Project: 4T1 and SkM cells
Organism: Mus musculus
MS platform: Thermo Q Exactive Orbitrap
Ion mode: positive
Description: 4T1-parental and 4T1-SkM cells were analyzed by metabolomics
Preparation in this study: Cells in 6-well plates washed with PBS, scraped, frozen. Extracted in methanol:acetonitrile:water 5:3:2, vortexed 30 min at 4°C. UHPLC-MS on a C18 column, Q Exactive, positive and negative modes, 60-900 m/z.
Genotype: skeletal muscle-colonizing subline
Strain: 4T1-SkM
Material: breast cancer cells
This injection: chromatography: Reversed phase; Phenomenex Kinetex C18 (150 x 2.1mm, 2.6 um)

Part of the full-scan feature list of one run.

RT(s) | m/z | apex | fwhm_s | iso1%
174 | 286.906 | 2.2e3 | 7 | -
174 | 556.442 | 2.2e3 | 5 | -
174 | 375.214 | 5.2e4 | 6 | -
174 | 359.240 | 4.9e4 | 9 | -
174 | 137.046 | 1.5e4 | 21 | -
174 | 491.299 | 1.2e4 | 11 | -
174 | 156.042 | 9.5e3 | 21 | -
174 | 261.131 | 5.6e3 | 17 | -
174 | 148.112 | 4.7e3 | 10 | -
174 | 342.336 | 4.7e3 | 7 | -
174 | 377.212 | 4.1e3 | 13 | -
174 | 105.954 | 4.0e3 | 7 | -
174 | 234.170 | 3.8e3 | 58 | -
174 | 120.081 | 3.5e3 | 24 | -
174 | 378.900 | 2.8e3 | 16 | -
174 | 769.556 | 2.7e3 | 18 | -
174 | 303.178 | 2.3e3 | 9 | -
174 | 144.081 | 2.2e3 | 10 | -
174 | 211.123 | 1.8e3 | 3 | -
174 | 83.085 | 1.7e3 | 3 | -
175 | 91.006 | 8.7e3 | 8 | -
175 | 453.343 | 2.2e3 | 7 | -
175 | 141.139 | 2.0e3 | 10 | -
175 | 382.316 | 2.0e3 | 7 | -
175 | 321.131 | 1.9e3 | 14 | -
175 | 716.868 | 1.7e3 | 4 | -
176 | 178.035 | 2.0e3 | 7 | -
176 | 468.389 | 1.6e3 | 3 | -
176 | 228.196 | 3.4e4 | 4 | 11
176 | 84.057 | 2.1e4 | 14 | -
176 | 244.191 | 1.5e4 | 3 | 14
176 | 226.180 | 1.4e4 | 6 | -
176 | 214.180 | 3.6e3 | 22 | -
176 | 198.185 | 2.7e3 | 2 | -
176 | 163.148 | 2.4e3 | 3 | -
176 | 130.065 | 2.2e3 | 12 | -
176 | 144.102 | 1.7e3 | 5 | -
176 | 570.457 | 1.7e3 | 5 | -
176 | 169.134 | 1.6e3 | 6 | -
177 | 378.321 | 2.5e4 | 9 | 24
